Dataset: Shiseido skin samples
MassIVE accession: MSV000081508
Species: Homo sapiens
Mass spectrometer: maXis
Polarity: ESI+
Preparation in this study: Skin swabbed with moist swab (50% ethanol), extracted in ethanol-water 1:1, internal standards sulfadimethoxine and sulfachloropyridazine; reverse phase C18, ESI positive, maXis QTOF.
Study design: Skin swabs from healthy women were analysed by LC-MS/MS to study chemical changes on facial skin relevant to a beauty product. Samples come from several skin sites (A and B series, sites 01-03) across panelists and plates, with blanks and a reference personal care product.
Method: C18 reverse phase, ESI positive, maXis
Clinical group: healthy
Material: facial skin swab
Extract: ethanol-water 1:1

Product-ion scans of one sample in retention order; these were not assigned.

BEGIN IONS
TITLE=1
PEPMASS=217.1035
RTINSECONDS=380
168.961 22
212.917 8
217.103 100
END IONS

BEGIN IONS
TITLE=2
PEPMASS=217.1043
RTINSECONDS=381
90.974 11
95.085 9
130.997 10
151.039 8
157.083 12
217.107 100
END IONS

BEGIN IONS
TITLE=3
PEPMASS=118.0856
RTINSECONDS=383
101.006 12
118.087 100
END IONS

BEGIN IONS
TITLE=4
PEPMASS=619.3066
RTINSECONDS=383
89.059 3
133.088 2
145.086 2
175.094 2
227.199 2
237.065 3
239.083 3
247.931 2
251.076 2
285.148 3
320.224 2
322.392 2
337.199 2
369.222 2
380.790 2
389.334 2
390.862 2
408.821 2
419.921 2
425.349 2
430.907 3
499.358 16
499.418 2
501.356 2
513.578 3
524.816 3
524.861 2
530.822 2
539.411 2
540.420 2
557.462 2
561.415 3
617.294 2
617.400 2
617.470 2
619.308 100
END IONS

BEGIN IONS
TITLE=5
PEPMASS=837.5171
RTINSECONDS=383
145.087 4
183.099 6
185.077 3
341.002 4
460.982 3
507.433 2
509.331 3
517.385 5
517.671 2
520.292 3
528.080 4
549.262 4
553.245 3
591.342 3
598.846 4
609.416 3
657.389 2
659.369 3
662.416 3
673.789 4
675.935 4
675.991 4
693.401 6
694.400 2
701.334 3
715.900 4
719.168 3
734.112 3
740.536 3
775.527 4
807.991 3
813.411 5
835.535 5
835.591 5
835.895 3
837.521 100
END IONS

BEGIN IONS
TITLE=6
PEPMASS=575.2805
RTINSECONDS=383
157.082 12
281.243 12
291.164 13
293.860 21
317.703 19
332.850 12
333.869 24
342.132 15
347.104 17
359.254 13
366.901 8
368.871 15
381.343 14
383.159 23
395.248 18
399.210 17
407.342 12
427.066 21
438.990 20
442.833 11
455.325 16
456.332 11
466.226 23
467.818 15
495.325 13
495.386 13
496.409 13
500.331 10
508.610 13
510.768 17
517.376 18
536.981 12
540.330 15
568.846 12
573.366 12
575.280 100
END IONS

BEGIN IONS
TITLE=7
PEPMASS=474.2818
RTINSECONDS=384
133.087 60
171.138 100
177.112 27
242.903 49
291.898 39
314.844 45
316.142 33
325.168 24
353.370 61
405.268 42
406.823 39
432.347 41
446.855 48
453.335 40
471.276 54
471.775 90
472.285 53
END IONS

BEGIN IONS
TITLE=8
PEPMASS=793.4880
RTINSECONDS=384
151.090 5
171.135 4
269.242 4
289.153 5
297.079 3
303.283 3
367.196 2
375.202 3
411.321 2
430.936 3
512.760 2
523.721 4
525.196 3
547.014 2
605.344 3
632.738 2
646.052 4
649.391 3
650.377 3
653.206 2
663.749 3
666.765 2
687.045 1
688.439 4
693.472 2
698.429 2
710.837 3
723.895 3
731.418 3
738.993 2
742.680 2
753.943 2
777.742 3
790.555 3
790.924 5
793.494 100
END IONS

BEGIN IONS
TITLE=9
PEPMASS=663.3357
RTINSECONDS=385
195.062 4
237.058 4
287.998 3
295.258 3
318.824 4
348.218 3
351.887 5
363.252 3
364.264 3
372.818 5
375.253 4
376.894 5
427.816 5
435.217 4
450.288 3
495.832 4
504.335 3
525.787 4
532.130 3
543.386 11
543.579 6
544.388 3
544.884 4
553.388 3
564.430 4
575.280 3
626.160 4
626.429 3
644.769 3
647.493 3
653.756 5
655.426 3
660.318 5
661.318 3
661.413 20
663.334 100
END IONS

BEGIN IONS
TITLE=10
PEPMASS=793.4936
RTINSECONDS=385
105.053 4
195.174 2
233.068 3
246.049 3
253.042 4
276.159 3
281.250 3
298.005 2
305.244 3
331.211 2
344.840 4
438.232 3
438.861 6
506.818 2
540.343 3
542.257 3
595.328 2
600.785 2
605.690 2
606.333 4
629.451 3
634.131 3
649.375 7
650.414 2
651.752 3
677.477 2
693.484 4
693.517 3
694.474 2
739.184 2
740.690 3
757.415 3
768.964 2
780.555 2
790.491 3
793.491 100
END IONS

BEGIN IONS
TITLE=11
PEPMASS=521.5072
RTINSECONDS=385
101.057 10
125.056 12
133.083 12
150.984 11
157.049 12
171.014 12
184.967 10
208.895 12
219.051 9
229.916 8
245.936 15
248.910 15
248.994 14
320.916 8
344.226 12
346.066 12
350.803 9
362.837 18
373.224 12
420.945 8
435.314 10
436.299 10
446.241 14
451.496 14
451.990 9
493.005 9
494.306 11
498.513 16
499.070 15
505.198 11
507.500 100
507.992 23
518.383 9
518.801 31
519.012 10
519.296 16
END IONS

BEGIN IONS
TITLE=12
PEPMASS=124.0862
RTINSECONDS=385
123.053 22
123.091 21
124.017 19
124.037 46
124.088 100
END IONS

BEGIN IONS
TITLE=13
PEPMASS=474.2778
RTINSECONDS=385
127.111 29
133.135 22
149.135 28
171.137 52
172.141 23
173.019 20
175.097 12
191.987 40
201.041 8
205.091 10
208.058 13
215.162 25
279.949 20
321.175 27
338.237 17
365.158 17
384.827 18
386.841 25
387.319 17
389.150 15
404.767 15
404.834 35
414.274 17
429.200 15
430.760 5
437.358 15
451.218 11
455.186 7
455.847 15
456.502 17
457.207 17
471.766 46
472.200 9
472.400 29
474.274 100
END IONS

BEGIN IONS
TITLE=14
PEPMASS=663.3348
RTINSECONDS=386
118.969 6
133.083 6
177.115 9
235.069 3
282.256 5
325.236 4
382.836 4
408.867 7
409.212 4
423.110 7
423.799 4
482.858 5
484.215 4
492.320 4
512.764 4
517.310 3
543.396 9
544.383 7
549.402 4
559.369 4
564.412 3
583.388 3
583.438 7
584.444 3
586.424 6
600.815 3
603.273 6
605.788 4
606.990 4
618.745 8
646.493 3
660.785 5
661.265 3
661.327 6
661.421 29
663.334 100
END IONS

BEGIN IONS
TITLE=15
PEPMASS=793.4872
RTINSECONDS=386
227.130 2
233.066 3
283.255 3
296.259 3
333.179 2
429.835 2
444.724 3
477.300 2
503.286 2
509.327 2
513.253 2
528.782 3
537.299 2
537.388 3
540.715 4
572.035 3
584.476 2
586.292 2
613.255 4
649.365 3
651.411 3
656.049 2
661.391 3
676.447 3
687.726 3
693.487 11
694.491 4
701.015 2
716.547 3
717.090 3
724.714 3
726.855 2
790.354 4
790.477 2
791.503 3
793.496 100
END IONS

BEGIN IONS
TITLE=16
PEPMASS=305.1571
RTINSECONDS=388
172.038 7
207.047 11
211.074 9
247.109 7
248.878 10
267.909 7
303.235 8
305.155 100
END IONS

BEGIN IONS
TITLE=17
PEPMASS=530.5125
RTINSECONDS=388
89.060 100
199.149 23
201.103 51
212.920 63
229.923 26
256.973 22
261.201 35
283.260 28
286.295 29
301.268 28
331.984 28
336.258 45
337.204 21
341.242 28
344.933 25
368.855 46
385.990 46
397.008 41
399.283 23
400.262 20
414.256 30
428.305 33
446.411 36
459.321 53
484.812 39
489.313 40
498.496 90
507.499 45
508.682 33
510.522 42
511.229 23
523.348 33
527.343 31
528.322 32
528.509 53
END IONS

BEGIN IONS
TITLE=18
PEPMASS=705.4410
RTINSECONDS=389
111.113 3
117.095 5
133.092 3
177.116 5
189.117 3
239.155 4
255.205 6
270.249 4
292.812 3
357.223 3
373.782 4
378.206 4
496.281 6
497.209 3
509.341 4
519.752 4
548.838 4
551.812 3
563.319 4
564.779 4
606.411 3
614.573 4
617.365 3
622.741 3
625.018 3
630.879 5
631.730 3
639.364 3
640.716 3
650.707 3
659.730 4
695.586 4
702.542 3
703.408 4
703.550 5
705.442 100
END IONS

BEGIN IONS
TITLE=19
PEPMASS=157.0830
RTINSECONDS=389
84.960 16
138.988 17
139.049 18
157.084 100
END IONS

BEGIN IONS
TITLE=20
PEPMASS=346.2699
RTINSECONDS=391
111.115 12
217.985 8
219.049 5
219.118 2
267.093 3
268.261 29
269.267 19
270.064 3
281.102 11
286.958 8
290.894 9
305.145 2
308.899 7
309.277 4
341.129 3
344.002 7
346.270 100
END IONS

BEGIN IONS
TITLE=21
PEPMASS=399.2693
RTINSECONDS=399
121.099 3
218.093 11
225.105 7
241.061 11
241.938 12
247.838 10
263.084 8
265.170 9
296.294 9
299.176 7
309.272 6
317.199 6
320.880 7
332.897 3
356.193 7
368.883 12
373.021 10
375.221 9
381.041 9
383.165 3
383.278 12
386.355 3
389.414 7
389.854 10
397.221 5
397.280 8
399.267 100
END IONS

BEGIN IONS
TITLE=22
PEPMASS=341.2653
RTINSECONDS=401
112.991 9
172.892 10
285.127 10
298.266 4
311.189 8
326.152 3
331.214 6
339.243 13
339.296 19
341.261 100
END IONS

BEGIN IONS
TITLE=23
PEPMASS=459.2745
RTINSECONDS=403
127.111 16
128.116 28
142.121 4
171.136 55
204.176 18
206.059 18
222.971 26
239.119 19
248.872 4
255.113 24
259.201 19
261.134 12
313.175 19
325.851 19
332.194 24
346.230 3
352.864 13
368.894 20
377.138 10
415.188 7
416.396 13
427.280 16
429.329 15
430.853 19
436.342 13
440.099 7
456.264 56
456.764 70
457.273 39
457.348 15
457.766 29
459.272 100
END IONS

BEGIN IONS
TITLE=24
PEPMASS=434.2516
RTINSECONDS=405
121.100 11
171.137 16
183.898 10
187.116 13
195.144 12
219.048 10
222.969 11
253.134 17
255.114 11
255.973 10
259.084 8
267.066 10
271.194 8
277.109 9
282.278 41
292.830 10
296.154 13
307.102 7
311.185 13
322.273 10
333.135 14
352.131 13
372.188 7
392.319 10
395.159 9
415.174 12
422.888 17
431.164 8
431.261 16
431.783 10
432.265 20
432.315 6
434.249 100
END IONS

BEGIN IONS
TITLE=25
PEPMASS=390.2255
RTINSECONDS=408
133.034 7
170.993 8
171.136 33
183.034 9
189.041 7
190.050 14
195.098 13
202.087 10
203.192 10
205.034 10
219.051 11
219.085 7
233.107 12
237.047 13
243.155 15
244.949 9
252.129 22
262.924 11
263.087 11
264.085 7
267.110 11
282.280 7
303.123 7
307.105 8
317.204 8
317.849 8
318.676 9
333.120 8
357.235 8
368.225 8
369.239 6
371.885 9
372.168 6
386.932 7
388.383 16
390.227 100
END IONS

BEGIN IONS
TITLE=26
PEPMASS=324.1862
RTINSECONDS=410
160.036 4
167.064 5
171.137 30
175.029 4
176.069 3
179.133 4
181.048 4
183.115 2
189.045 12
189.083 6
190.048 5
193.038 3
198.077 4
201.082 3
207.056 3
208.101 6
217.113 6
220.053 7
222.763 2
225.067 3
230.117 4
251.077 4
252.125 6
261.139 9
261.209 6
261.309 2
262.921 2
263.085 15
281.089 6
291.130 4
305.161 4
307.104 13
307.879 5
309.103 2
322.313 2
324.186 100
END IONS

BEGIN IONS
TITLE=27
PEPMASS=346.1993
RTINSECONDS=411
167.068 18
171.138 34
171.198 7
189.046 5
200.853 2
205.036 8
208.100 8
230.108 4
252.126 7
263.072 4
269.287 2
274.141 7
275.090 5
281.091 8
283.139 7
288.930 5
295.360 8
307.096 6
308.113 6
309.174 5
315.738 2
321.148 6
323.666 7
333.113 2
346.201 100
END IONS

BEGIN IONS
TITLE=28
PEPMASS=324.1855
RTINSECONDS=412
136.046 27
137.128 9
145.054 20
165.191 5
171.137 88
172.140 55
198.083 28
207.052 23
219.050 15
231.050 18
251.095 18
263.093 25
286.963 13
307.097 36
308.101 17
324.190 100
END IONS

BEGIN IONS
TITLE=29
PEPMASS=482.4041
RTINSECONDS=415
89.062 15
107.071 10
171.138 7
177.109 15
199.165 9
239.127 7
239.148 7
273.822 12
281.049 6
282.247 8
282.891 11
283.173 82
283.287 9
284.179 16
289.874 5
294.328 7
297.181 7
304.827 9
315.293 7
319.207 4
327.890 6
351.896 10
387.220 10
430.497 15
436.847 7
439.163 5
453.989 14
465.381 35
465.504 6
466.380 7
479.298 4
480.297 21
480.367 100
482.397 62
END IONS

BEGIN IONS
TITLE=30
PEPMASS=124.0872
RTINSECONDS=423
123.096 22
124.034 15
124.088 100
124.263 6
END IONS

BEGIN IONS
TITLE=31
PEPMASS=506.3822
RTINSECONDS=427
171.143 17
194.146 18
195.002 13
234.854 29
251.093 13
258.169 67
261.241 26
269.179 13
270.183 20
278.241 17
289.213 18
307.012 5
330.197 14
334.816 19
339.902 26
369.742 21
390.320 12
410.860 22
424.818 9
429.286 14
438.853 16
444.794 10
455.981 13
462.367 16
465.211 18
466.217 18
498.486 22
503.383 13
504.338 29
504.439 17
504.825 72
506.385 100
END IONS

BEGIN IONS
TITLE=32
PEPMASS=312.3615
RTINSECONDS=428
76.074 3
153.126 1
170.994 1
225.115 1
246.157 1
269.942 1
277.252 1
283.265 2
296.292 2
306.907 1
310.239 1
312.363 100
END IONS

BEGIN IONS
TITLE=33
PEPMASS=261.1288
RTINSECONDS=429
169.090 9
193.942 14
230.154 11
259.208 4
261.133 100
END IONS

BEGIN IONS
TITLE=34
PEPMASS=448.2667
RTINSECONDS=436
154.063 6
171.138 41
172.137 11
189.048 8
199.168 30
201.080 8
211.046 6
219.051 6
233.066 9
235.112 6
237.055 8
239.165 15
246.116 9
251.074 8
263.079 35
278.095 6
288.158 11
289.096 9
295.104 6
295.188 10
300.195 6
301.182 6
316.303 6
354.142 10
362.699 10
377.145 7
413.904 8
431.129 8
439.175 17
448.268 100
END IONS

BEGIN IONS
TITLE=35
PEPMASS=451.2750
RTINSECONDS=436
101.064 18
115.117 17
127.108 5
133.087 19
171.135 16
172.141 9
189.040 6
204.134 15
207.053 10
239.150 84
260.092 10
305.162 13
318.666 15
319.192 12
327.192 9
328.823 9
332.269 16
351.128 11
371.702 21
376.731 18
395.147 4
402.804 8
448.769 57
449.285 30
449.426 5
451.275 100
END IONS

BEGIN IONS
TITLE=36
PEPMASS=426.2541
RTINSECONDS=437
145.014 6
171.139 23
175.032 5
189.042 12
199.176 6
219.050 13
224.998 3
233.070 6
234.105 5
235.061 8
259.090 6
263.079 8
277.881 4
278.101 5
296.154 4
307.111 3
308.114 11
310.172 6
310.255 4
327.672 7
335.220 3
340.183 4
341.194 4
354.692 5
362.882 4
365.151 4
377.153 4
382.232 4
382.756 6
390.267 4
396.166 3
402.227 4
421.172 7
423.372 4
426.253 100
END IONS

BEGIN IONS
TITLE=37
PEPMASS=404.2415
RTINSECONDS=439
135.027 3
171.032 4
171.139 19
172.139 8
175.022 4
187.024 3
194.099 6
199.171 15
200.172 7
201.044 3
207.057 5
219.054 6
230.121 6
237.065 4
245.067 6
252.131 5
259.085 4
263.075 7
264.089 4
277.097 5
284.166 4
289.096 3
307.113 8
310.177 4
318.170 5
318.667 4
327.688 3
333.126 9
334.689 6
341.194 10
351.127 3
351.219 5
377.153 5
382.723 3
402.291 3
404.240 100
END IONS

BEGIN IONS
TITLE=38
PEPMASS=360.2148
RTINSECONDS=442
95.088 5
110.103 5
137.133 4
149.131 4
152.150 4
169.019 4
171.138 29
172.139 5
189.038 3
199.172 23
201.056 7
207.056 4
211.080 4
216.068 8
219.055 5
220.094 4
252.118 4
259.087 4
263.076 7
274.141 11
277.092 4
281.089 9
283.144 8
288.156 7
289.100 4
289.905 3
297.160 5
298.170 6
306.358 4
307.104 12
307.812 4
333.124 4
351.132 19
353.119 3
354.126 3
360.216 100
END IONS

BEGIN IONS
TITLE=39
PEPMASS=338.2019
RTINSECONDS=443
145.051 5
155.136 5
157.015 6
171.138 10
171.192 3
174.055 1
189.049 4
193.032 9
198.079 5
199.168 27
201.176 4
217.871 1
219.052 17
220.162 1
220.907 5
238.069 6
251.084 8
256.269 4
261.134 9
263.078 7
266.149 8
267.856 2
275.150 15
278.157 5
278.898 4
281.099 6
287.969 2
289.089 4
302.874 2
307.104 12
319.150 4
319.191 7
333.116 5
336.686 5
338.202 100
END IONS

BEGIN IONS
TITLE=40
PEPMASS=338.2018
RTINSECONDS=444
127.107 6
154.060 13
157.163 2
167.063 8
169.061 13
171.141 36
172.141 9
175.032 9
184.943 2
196.090 14
199.170 51
200.170 9
207.051 20
216.238 4
219.052 13
229.969 2
233.061 4
247.233 3
259.091 12
263.082 10
264.087 15
287.157 12
289.100 7
295.122 13
307.103 21
307.181 12
308.110 6
310.310 2
317.028 6
321.204 9
333.126 9
335.049 14
338.202 100
END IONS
